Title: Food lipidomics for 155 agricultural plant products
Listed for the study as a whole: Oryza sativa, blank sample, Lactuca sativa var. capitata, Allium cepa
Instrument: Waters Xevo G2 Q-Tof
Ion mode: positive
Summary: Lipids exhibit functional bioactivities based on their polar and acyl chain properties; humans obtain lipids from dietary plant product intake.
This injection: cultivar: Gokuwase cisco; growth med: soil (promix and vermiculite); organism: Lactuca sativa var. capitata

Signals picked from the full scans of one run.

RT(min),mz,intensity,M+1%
8.10,887.7726,8.5e2,-
8.10,782.7232,7.9e2,-
8.10,712.4896,5.7e2,-
8.10,958.8310,4.5e2,-
8.10,894.5664,4.4e2,-
8.10,535.4382,4.4e2,-
8.11,391.2845,1.6e3,-
8.11,956.8319,7.2e2,-
8.11,708.6714,5.0e2,-
8.11,937.8053,3.9e2,-
8.11,888.7913,7.6e2,-
8.11,147.9319,6.0e2,-
8.11,773.5337,4.5e2,-
8.11,924.7837,4.2e2,-
8.11,889.5707,3.0e2,-
8.12,149.9315,6.7e2,-
8.12,1037.8708,5.1e2,-
8.12,889.8083,4.3e2,-
8.12,714.5034,7.8e2,-
8.12,334.2670,5.0e2,-
8.12,771.5148,5.0e2,-
8.12,784.5545,4.7e2,-
8.12,910.7878,4.6e2,-
8.12,906.0554,3.9e2,-
8.13,685.6488,6.3e2,-
8.13,888.7586,5.0e2,-
8.13,963.8253,3.6e2,-
8.13,183.1484,3.4e2,-
8.13,895.5580,3.2e2,-
8.13,896.7559,1.2e3,-
8.13,758.5690,1.1e3,-
8.13,795.7137,5.8e2,-
8.13,892.5068,4.8e2,-
8.13,995.8407,4.1e2,-
8.13,429.3725,4.0e2,-
8.13,850.5836,3.3e2,-
8.13,771.5274,9.4e2,-
8.13,773.6911,6.1e2,-
8.13,796.7363,5.8e2,-
8.13,885.7937,3.5e2,-
8.14,782.5828,6.6e2,-
8.14,830.7199,4.1e2,-
8.14,1068.3402,3.8e2,-
8.14,884.7715,8.8e2,81
8.14,772.7061,6.6e2,-
8.14,994.8606,4.6e2,-
8.14,750.8990,3.0e2,136
8.15,848.7695,1.4e3,-
8.15,1070.3575,3.4e2,68
8.15,889.5459,1.3e3,142
8.15,794.7272,1.0e3,-
8.15,147.9324,1.0e3,-
8.15,780.5375,9.4e2,-
8.15,190.9570,8.0e2,-
8.15,760.5710,4.3e2,-
8.15,198.1589,4.1e2,-
8.15,897.7489,3.9e2,-
8.15,709.6739,3.1e2,-
8.15,907.5201,2.9e2,-
8.16,808.7402,1.0e3,-
8.16,879.5604,5.6e2,-
8.16,888.7921,9.7e2,-
8.16,772.6892,6.9e2,-
8.16,795.5861,4.2e2,-
8.16,851.7120,3.6e2,-
8.16,750.3983,3.3e2,-
8.16,797.7466,3.0e2,-
8.17,714.5086,6.5e2,-
8.17,873.5769,4.8e2,-
8.17,766.6342,4.6e2,-
8.17,910.7789,3.7e2,82
8.17,963.8376,2.9e2,-
8.18,887.7774,9.5e2,-
8.18,889.5270,7.3e2,-
8.18,766.6572,5.6e2,-
8.18,1064.9278,4.6e2,50
8.18,1002.8744,4.3e2,-
8.18,601.5515,3.7e2,-
8.18,712.4716,3.5e2,-
8.19,682.6373,1.6e3,-
8.19,907.5400,5.6e2,-
8.19,960.8156,4.2e2,-
8.19,207.1587,3.6e2,-
8.19,849.7817,3.2e2,-
8.20,988.8505,1.2e3,62
8.20,170.1323,5.4e2,-
8.20,966.8356,5.3e2,-
8.20,946.7974,5.0e2,-
8.20,708.6711,2.9e2,-
8.21,893.5400,1.3e3,56
8.21,565.5971,1.0e3,-
8.21,690.5151,6.4e2,-
8.21,928.7939,4.1e2,-
8.21,755.5103,3.8e2,-
8.21,902.8027,3.7e2,-
8.21,959.8562,3.7e2,-
8.21,879.5776,2.9e2,-
8.22,958.8357,8.2e2,-
8.22,893.6988,6.6e2,-
8.22,928.8076,5.8e2,-
8.22,893.7372,3.8e2,-
8.22,715.5134,3.7e2,-
8.23,942.8278,1.3e3,-
8.23,916.8313,9.5e2,-
8.23,566.5920,7.2e2,-
8.23,886.7798,7.1e2,-
8.23,167.0343,6.9e2,-
8.23,782.5613,5.5e2,-
8.23,835.7592,4.6e2,-
8.23,410.3885,4.5e2,-
8.23,1003.8736,4.5e2,42
8.24,879.7361,6.9e2,-
8.24,552.4336,4.8e2,-
8.24,338.3456,3.6e2,-
8.24,780.5263,3.3e2,-
8.24,713.4846,2.8e2,-
8.25,704.6446,7.4e2,-
8.25,691.6860,3.3e2,-
8.26,409.3819,1.5e3,-
8.26,943.8237,7.1e2,-
8.26,665.6811,6.5e2,66
8.26,968.8328,4.9e2,-
8.26,1014.8793,4.7e2,-
8.26,904.7223,4.1e2,-
8.26,781.5512,3.9e2,-
8.26,836.7527,3.4e2,-
8.26,708.7142,3.1e2,-
8.28,813.5494,1.4e3,74
8.31,764.7259,1.5e3,25
8.31,811.5510,1.1e3,-
8.31,797.7344,7.3e2,-
8.31,751.7149,5.9e2,-
8.31,535.4205,4.0e2,-
8.32,796.7440,1.5e3,-
8.32,763.7073,1.1e3,-
8.32,727.6345,9.1e2,-
8.32,784.5458,6.5e2,51
8.32,766.6635,5.1e2,34
8.32,535.4344,4.3e2,-
8.32,1036.8609,3.9e2,-
8.32,715.5006,3.6e2,-
8.32,927.8079,3.2e2,-
8.32,873.6149,2.9e2,-
8.33,813.5360,1.0e3,-
8.33,750.7212,6.0e2,-
8.33,783.5451,4.1e2,-
8.33,904.7448,4.1e2,-
8.33,147.9351,4.0e2,-
8.35,925.8178,1.3e3,-
8.35,926.8357,6.2e2,-
8.35,190.9592,6.2e2,-
8.35,903.7556,5.3e2,-
8.35,169.1316,5.1e2,-
8.35,756.5272,4.1e2,-
8.35,713.4887,3.9e2,-
8.35,907.5251,3.0e2,-
8.35,409.3854,1.1e3,42
8.36,589.5945,1.4e3,-
8.36,992.8474,6.7e2,44
8.36,767.6824,3.8e2,-
8.36,697.4803,3.4e2,-
8.37,976.8109,6.8e2,-
8.37,183.1450,5.4e2,-
8.37,758.5758,8.7e2,-
8.37,984.8543,5.5e2,-
8.37,760.5549,5.3e2,-
8.37,890.0304,4.3e2,64
8.37,449.3304,4.0e2,-
8.37,967.8373,3.3e2,-
8.37,968.8259,3.3e2,-
8.37,171.1470,3.1e2,-
8.38,886.7714,4.8e2,-
8.38,859.8091,3.8e2,-
8.38,978.8660,3.0e2,-
8.38,894.5206,2.9e2,-
8.38,906.5526,2.9e2,-
8.38,170.1281,1.1e3,-
8.38,188.9588,7.7e2,-
8.38,895.5492,6.4e2,-
8.38,890.5521,5.3e2,-
8.38,978.8160,3.1e2,-
8.38,704.6380,3.0e2,-
8.39,1085.7485,8.1e2,-
8.39,590.5985,6.2e2,-
8.39,190.9612,5.4e2,-
8.39,149.0236,5.4e2,-
8.39,688.4956,3.8e2,-
8.39,808.5401,3.6e2,-
8.39,1086.7354,3.2e2,-
8.39,823.7603,1.1e3,-
8.39,149.9330,1.1e3,-
8.39,714.4992,8.4e2,-
8.39,889.5559,4.4e2,-
8.39,691.5023,3.5e2,-
8.40,147.9327,8.9e2,-
8.40,169.1325,5.9e2,-
8.40,894.5645,4.2e2,-
8.40,872.7768,3.9e2,-
8.40,757.5353,3.8e2,-
8.40,188.9499,3.3e2,-
8.40,685.6497,2.9e2,-
8.40,976.8274,9.9e2,89
8.40,1065.8903,5.3e2,-
8.40,927.8287,5.3e2,-
8.41,1022.8865,7.4e2,-
8.41,750.6437,6.0e2,-
8.41,887.7998,4.1e2,-
8.41,781.5583,2.9e2,-
8.42,1035.8834,1.5e3,-
8.42,392.2855,5.7e2,-
8.42,690.4876,3.0e2,-
8.43,972.8501,6.7e2,-
8.43,894.5477,5.8e2,-
8.43,784.5630,5.6e2,-
8.43,1064.8938,5.6e2,-
8.43,824.7573,4.1e2,-
8.43,1084.7561,3.9e2,-
8.43,825.7474,3.5e2,-
8.43,695.4574,3.3e2,-
8.43,886.7851,7.4e2,49
8.43,1083.7293,6.3e2,-
8.43,894.5326,6.2e2,-
8.43,782.5552,5.2e2,-
8.43,1023.8985,4.3e2,-
8.43,974.8519,3.8e2,-
8.43,279.1590,3.7e2,-
8.44,766.6443,4.4e2,-
8.44,756.5490,4.2e2,-
8.44,758.5640,7.4e2,43
8.44,712.4890,5.3e2,-
8.44,852.7831,4.0e2,-
8.44,715.5026,3.6e2,-
8.44,129.1049,3.0e2,-
8.45,926.8198,9.2e2,-
8.45,149.9306,8.7e2,-
8.45,810.7628,7.8e2,-
8.45,863.7727,7.7e2,-
8.45,978.8403,5.6e2,66
8.45,190.9578,5.5e2,-
8.45,972.8852,5.4e2,-
8.45,1038.9227,5.1e2,-
8.45,1086.7387,3.6e2,-
8.45,965.8426,3.0e2,-
8.45,170.1238,1.2e3,-
8.45,188.9580,9.9e2,-
8.45,886.7552,6.1e2,-
8.45,690.5198,5.9e2,-
8.45,835.7384,5.5e2,-
8.45,998.8715,4.0e2,-
8.45,784.5866,3.0e2,-
8.46,873.5809,4.9e2,-
8.46,1038.9019,4.2e2,-
8.46,425.8088,3.2e2,-
8.47,775.7134,5.5e2,-
8.47,854.7184,5.1e2,-
8.47,149.0198,4.8e2,-
8.48,853.7325,8.5e2,-
8.48,891.8294,7.7e2,-
8.48,964.8602,4.5e2,-
8.48,169.1356,4.3e2,-
8.48,782.5849,3.7e2,-
8.48,873.5908,3.2e2,-
8.49,811.7606,4.8e2,-
8.49,756.5607,3.8e2,-
8.49,895.5498,3.6e2,-
8.49,869.7075,3.3e2,-
8.50,782.7691,8.1e2,-
8.50,774.7016,5.6e2,-
8.50,535.4096,5.0e2,-
8.50,766.6573,4.1e2,-
8.50,951.8318,3.2e2,-
8.51,410.3803,6.3e2,-
8.51,950.8062,4.6e2,-
8.51,759.5724,3.3e2,-
8.51,1144.3654,3.0e2,75
8.52,879.7174,7.5e2,52
8.52,925.8020,7.2e2,-
8.52,782.7389,2.9e2,-
8.52,810.7497,1.3e3,-
8.52,645.6542,6.1e2,-
8.52,780.5541,5.4e2,-
8.52,662.6920,5.3e2,-
8.53,915.8183,1.5e3,-
8.53,878.8022,5.5e2,-
8.53,837.7781,4.5e2,-
8.53,944.8143,4.2e2,47
8.53,546.5088,3.5e2,-
8.53,149.0242,6.2e2,-
8.53,691.5053,4.2e2,-
8.53,895.7237,3.9e2,-
8.53,207.1563,3.2e2,-
8.53,757.5464,3.0e2,-
8.53,855.7072,5.9e2,-
8.53,879.7735,4.9e2,-
8.53,151.1248,4.3e2,-
8.53,714.5266,3.2e2,-
8.54,687.6470,1.3e3,-
8.55,833.7362,8.8e2,-
8.55,784.5459,7.4e2,-
8.55,171.1496,5.0e2,-
8.55,836.7800,4.5e2,-
8.55,728.6896,4.5e2,-
8.55,918.7961,4.2e2,-
8.55,404.7760,2.9e2,-
8.55,891.8004,8.7e2,-
8.55,889.7851,6.5e2,-
8.55,924.7885,6.2e2,35
8.55,636.6732,5.8e2,-
8.55,662.6636,5.4e2,-
8.55,870.6929,3.9e2,-
8.56,877.7991,7.7e2,-
8.56,808.5489,7.0e2,-
8.56,615.6092,6.0e2,38
8.56,853.7173,5.5e2,-
8.56,811.7708,3.7e2,-
8.56,879.7578,3.5e2,-
8.56,188.9572,7.8e2,-
8.56,690.5051,7.4e2,-
8.56,615.5977,7.4e2,31
8.56,691.6307,6.9e2,-
8.56,688.6549,5.1e2,-
8.56,334.2659,3.9e2,-
8.56,903.8215,3.8e2,-
8.56,410.3888,3.3e2,-
8.56,785.5644,3.2e2,-
8.57,915.8009,1.1e3,-
8.57,149.9308,7.8e2,-
8.57,727.6664,6.4e2,71
8.57,619.6362,4.4e2,-
8.57,872.6206,3.4e2,-
8.57,691.5976,3.1e2,-
8.57,669.6248,6.5e2,-
8.57,171.1436,4.7e2,-
8.57,942.8507,4.4e2,-
8.57,752.7589,4.0e2,-
8.57,183.1492,6.4e2,-
8.57,784.5561,5.4e2,-
8.57,735.7326,3.2e2,-
8.57,688.4841,3.1e2,-
8.58,915.8277,5.1e2,-
8.58,425.8038,3.4e2,-
8.58,964.8236,3.2e2,-
8.58,873.5696,3.0e2,-
8.58,670.6163,2.9e2,-
8.59,836.7630,1.2e3,-
8.59,714.4981,1.1e3,-
8.59,758.5683,8.7e2,-
8.59,409.3667,7.6e2,-
8.59,782.5705,5.1e2,-
8.59,892.5294,5.0e2,-
8.59,713.4853,3.3e2,-
8.61,673.5952,9.8e2,42
8.61,682.6435,4.2e2,-
8.61,129.1016,3.7e2,-
8.61,824.7996,3.1e2,-
8.61,170.1303,1.2e3,-
8.61,942.8366,1.1e3,-
8.61,1036.8911,9.5e2,-
8.61,895.5429,5.2e2,-
8.61,1035.9065,5.0e2,-
8.61,862.7746,4.4e2,-
8.61,869.6731,3.1e2,-
8.62,673.5867,1.0e3,-
8.62,704.6429,7.1e2,-
8.62,396.3707,5.6e2,-
8.62,687.6450,5.2e2,-
8.62,1035.8601,5.2e2,-
8.62,782.5392,3.3e2,-
8.62,853.6952,3.2e2,-
8.62,959.8163,8.0e2,-
8.62,941.8315,6.3e2,-
8.62,824.7595,4.2e2,-
8.62,835.7158,4.1e2,-
8.62,535.4359,4.1e2,-
8.63,836.7896,4.2e2,-
8.63,151.1223,3.8e2,-
8.63,759.5683,3.3e2,-
8.63,750.6812,5.7e2,-
8.63,766.6440,4.1e2,-
8.64,712.5032,5.2e2,-
8.64,1036.8629,4.9e2,46
8.64,834.7388,4.2e2,-
8.64,750.7176,3.0e2,-
8.64,996.8614,9.0e2,-
8.64,890.7810,8.1e2,-
8.64,674.5909,7.1e2,-
8.64,784.5636,6.2e2,-
8.64,862.7640,3.9e2,-
8.64,710.6702,3.7e2,-
8.64,190.9601,7.5e2,-
8.64,875.7975,6.6e2,-
8.64,905.7696,5.5e2,-
8.64,695.4713,3.9e2,-
8.64,780.5416,3.4e2,-
8.64,575.5167,3.4e2,-
8.64,183.1498,3.3e2,-
8.64,971.8443,3.3e2,-
8.65,673.6009,6.1e2,-
8.65,873.5726,5.3e2,-
8.65,279.1567,5.1e2,-
